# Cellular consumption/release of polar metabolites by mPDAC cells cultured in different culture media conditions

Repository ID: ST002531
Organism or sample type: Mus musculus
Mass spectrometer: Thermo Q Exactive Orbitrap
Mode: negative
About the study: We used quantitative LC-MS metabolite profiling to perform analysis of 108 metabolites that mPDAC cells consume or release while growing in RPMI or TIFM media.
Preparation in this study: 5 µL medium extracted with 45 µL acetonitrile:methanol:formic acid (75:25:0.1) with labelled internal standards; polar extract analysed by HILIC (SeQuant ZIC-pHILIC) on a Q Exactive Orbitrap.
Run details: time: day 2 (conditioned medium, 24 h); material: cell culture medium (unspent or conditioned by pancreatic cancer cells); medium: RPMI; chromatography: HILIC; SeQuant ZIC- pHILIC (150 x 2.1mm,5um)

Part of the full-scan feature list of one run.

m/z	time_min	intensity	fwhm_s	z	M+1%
226.077	6.62	2.6e4	12	-	-
283.166	6.62	2.5e4	10	-	-
170.081	6.62	2.3e4	11	-	-
130.093	6.64	1.5e5	15	-	-
130.078	6.64	3.1e4	14	-	-
304.055	6.66	1.2e5	11	1	12
334.060	6.68	1.4e5	13	1	9
270.066	6.68	3.9e4	14	-	-
199.002	6.68	3.0e4	35	-	-
194.941	6.68	2.1e4	35	-	-
865.187	6.68	2.1e4	10	-	-
139.020	6.70	1.1e5	15	-	-
166.083	6.70	5.5e4	27	-	-
355.047	6.70	2.7e4	12	-	-
145.985	6.70	2.0e4	20	-	-
96.978	6.72	1.9e5	156	-	-
173.959	6.72	8.4e4	23	-	-
154.949	6.72	6.2e4	30	-	-
174.956	6.72	5.9e4	19	-	-
94.984	6.72	5.7e4	42	-	-
400.107	6.72	3.3e4	14	-	-
310.904	6.72	2.9e4	21	-	-
300.873	6.72	2.8e4	17	-	-
213.015	6.72	2.5e4	17	-	-
94.990	6.72	2.2e4	11	-	-
333.039	6.72	2.2e4	19	-	-
320.898	6.72	2.2e4	33	-	-
380.909	6.72	2.0e4	18	-	-
232.926	6.74	9.3e4	27	-	-
208.936	6.74	3.0e4	25	-	-
130.052	6.74	2.2e4	18	-	-
290.896	6.74	2.1e4	25	-	-
126.033	6.74	2.1e4	6	-	-
126.906	6.76	1.4e5	21	-	-
310.099	6.76	9.8e4	24	-	-
293.046	6.76	3.1e4	15	-	-
81.046	6.78	2.0e4	25	-	-
118.993	6.80	4.2e4	67	-	-
242.963	6.80	2.1e4	32	-	-
322.012	6.82	1.7e5	15	1	15
297.155	6.82	2.4e4	15	-	-
238.110	6.82	2.2e4	26	-	-
377.051	6.82	2.0e4	10	-	-
191.033	6.84	5.9e4	25	-	-
153.062	6.84	3.5e4	17	-	-
85.005	6.84	2.6e4	19	-	-
335.020	6.84	2.3e4	8	-	-
94.978	6.86	5.7e4	24	-	-
299.071	6.86	4.0e4	18	-	-
138.971	6.86	3.3e4	27	-	-
165.021	6.86	3.0e4	13	-	-
220.938	6.86	2.6e4	31	-	-
469.731	6.86	2.2e4	31	-	-
423.933	6.86	2.1e4	8	-	-
137.987	6.88	2.3e4	19	-	-
411.093	6.90	4.3e4	24	-	-
457.959	6.90	2.4e4	10	-	-
188.038	6.90	2.0e4	12	-	-
225.066	6.92	3.2e4	12	-	-
485.137	6.92	2.9e4	13	-	-
229.042	6.92	2.8e4	17	-	-
171.068	6.92	2.1e4	39	-	-
94.971	6.92	2.1e4	13	-	-
116.036	6.94	2.5e4	12	-	-
255.983	6.96	4.0e4	20	-	-
164.985	6.96	2.8e4	26	-	-
328.978	6.96	2.7e4	15	-	-
638.050	6.98	4.8e4	33	-	-
131.011	6.98	4.8e4	24	-	-
197.960	6.98	3.7e4	46	-	-
242.105	6.98	2.3e4	21	-	-
227.131	6.98	2.2e4	6	-	-
115.942	6.98	2.2e4	10	-	-
190.011	7.00	6.4e4	23	-	-
361.970	7.00	3.8e4	17	-	-
116.026	7.00	2.4e4	7	-	-
98.812	7.00	2.3e4	7	-	-
145.052	7.00	2.2e4	12	-	-
638.230	7.00	2.1e4	7	-	-
74.210	7.00	2.1e4	21	-	-
115.034	7.02	4.2e4	20	-	-
114.935	7.02	2.9e4	27	-	-
428.841	7.02	2.2e4	11	-	-
128.073	7.04	4.9e4	12	-	-
142.984	7.04	3.0e4	12	-	-
166.954	7.04	2.6e4	15	-	-
137.972	7.04	2.6e4	6	-	-
188.436	7.04	2.5e4	10	-	-
98.779	7.04	2.4e4	13	-	-
85.170	7.04	2.4e4	10	-	-
115.922	7.04	2.3e4	21	-	-
167.059	7.04	2.2e4	43	-	-
339.203	7.04	2.0e4	38	-	-
143.917	7.06	7.0e4	45	-	-
212.019	7.06	6.8e4	25	-	-
405.977	7.06	4.6e4	20	-	-
309.017	7.06	4.2e4	41	-	-
191.021	7.06	3.3e4	17	-	-
128.063	7.06	2.6e4	7	-	-
360.121	7.06	2.5e4	6	-	-
586.767	7.06	2.5e4	14	-	-
256.745	7.06	2.2e4	7	-	-
75.477	7.06	2.0e4	14	-	-
127.998	7.08	6.0e4	14	-	-
308.019	7.08	5.9e4	25	-	-
167.015	7.08	3.4e4	7	-	-
115.967	7.08	2.3e4	7	-	-
105.003	7.10	4.4e4	42	-	-
206.038	7.10	3.3e4	11	-	-
301.044	7.10	3.2e4	21	-	-
77.015	7.10	2.9e4	18	-	-
74.212	7.10	2.9e4	21	-	-
98.809	7.10	2.9e4	12	-	-
85.196	7.10	2.9e4	26	-	-
70.628	7.10	2.1e4	18	-	-
196.912	7.12	4.1e4	24	-	-
301.905	7.12	3.5e4	18	-	-
115.004	7.12	3.0e4	12	-	-
287.174	7.12	2.6e4	11	-	-
73.909	7.12	2.0e4	20	-	-
160.028	7.14	2.2e5	26	-	-
159.517	7.14	8.4e4	15	-	-
111.021	7.14	7.9e4	34	-	-
335.023	7.14	5.1e4	8	-	-
133.993	7.14	4.7e4	18	-	-
250.850	7.14	3.8e4	26	-	-
506.350	7.14	3.6e4	20	-	-
99.418	7.14	3.4e4	26	-	-
224.273	7.14	3.2e4	8	-	-
104.413	7.14	2.8e4	24	-	-
82.030	7.14	2.6e4	13	-	-
72.391	7.14	2.2e4	27	-	-
78.090	7.14	2.2e4	29	-	-
258.083	7.16	1.9e5	20	1	18
133.048	7.16	1.7e5	24	-	-
327.999	7.16	5.3e4	14	-	-
155.035	7.16	4.3e4	31	-	-
115.969	7.16	3.1e4	23	-	-
230.968	7.16	3.0e4	19	-	-
74.194	7.16	2.9e4	25	-	-
329.089	7.16	2.5e4	13	-	-
227.528	7.16	2.3e4	29	-	-
284.079	7.18	1.2e5	20	-	-
159.515	7.18	9.0e4	12	-	-
865.187	7.18	5.1e4	12	-	-
523.379	7.18	4.6e4	32	-	-
159.575	7.18	4.4e4	14	-	-
144.137	7.18	4.0e4	14	-	-
469.733	7.18	3.7e4	25	-	-
136.086	7.18	3.6e4	23	-	-
162.539	7.18	3.4e4	23	-	-
108.137	7.18	3.2e4	25	-	-
165.602	7.18	3.2e4	26	-	-
119.946	7.18	3.1e4	11	-	-
98.804	7.18	3.0e4	26	-	-
74.207	7.18	2.8e4	17	-	-
97.989	7.18	2.7e4	26	-	-
85.215	7.18	2.5e4	15	-	-
81.553	7.18	2.4e4	31	-	-
97.521	7.18	2.4e4	25	-	-
82.274	7.18	2.3e4	14	-	-
135.057	7.20	1.5e5	21	-	-
424.022	7.20	8.6e4	6	-	-
267.113	7.20	6.7e4	15	-	-
232.979	7.20	5.5e4	15	-	-
159.460	7.20	4.6e4	13	-	-
197.527	7.20	4.4e4	17	-	-
261.019	7.20	3.8e4	12	-	-
138.021	7.20	3.8e4	19	-	-
207.963	7.20	3.6e4	9	-	-
469.739	7.20	3.4e4	15	-	-
149.317	7.20	3.3e4	26	-	-
85.194	7.20	3.2e4	15	-	-
115.603	7.20	3.1e4	27	-	-
260.886	7.20	3.0e4	13	-	-
130.846	7.20	3.0e4	19	-	-
105.986	7.20	2.9e4	24	-	-
271.319	7.20	2.9e4	23	-	-
98.816	7.20	2.8e4	12	-	-
176.458	7.20	2.8e4	19	-	-
98.811	7.20	2.8e4	9	-	-
111.491	7.20	2.6e4	17	-	-
74.217	7.20	2.5e4	14	-	-
86.409	7.20	2.4e4	24	-	-
109.239	7.20	2.3e4	29	-	-
88.784	7.20	2.3e4	23	-	-
74.209	7.20	2.3e4	13	-	-
78.258	7.20	2.2e4	12	-	-
662.404	7.22	6.8e4	13	-	-
134.050	7.22	6.8e4	25	-	-
232.613	7.22	4.2e4	14	-	-
159.458	7.22	4.1e4	30	-	-
128.692	7.22	3.9e4	21	-	-
381.977	7.22	3.7e4	23	-	-
250.853	7.22	3.7e4	8	-	-
586.763	7.22	3.7e4	14	-	-
753.671	7.22	3.6e4	18	-	-
92.470	7.22	3.6e4	15	-	-
146.692	7.22	3.5e4	18	-	-
216.295	7.22	3.5e4	27	-	-
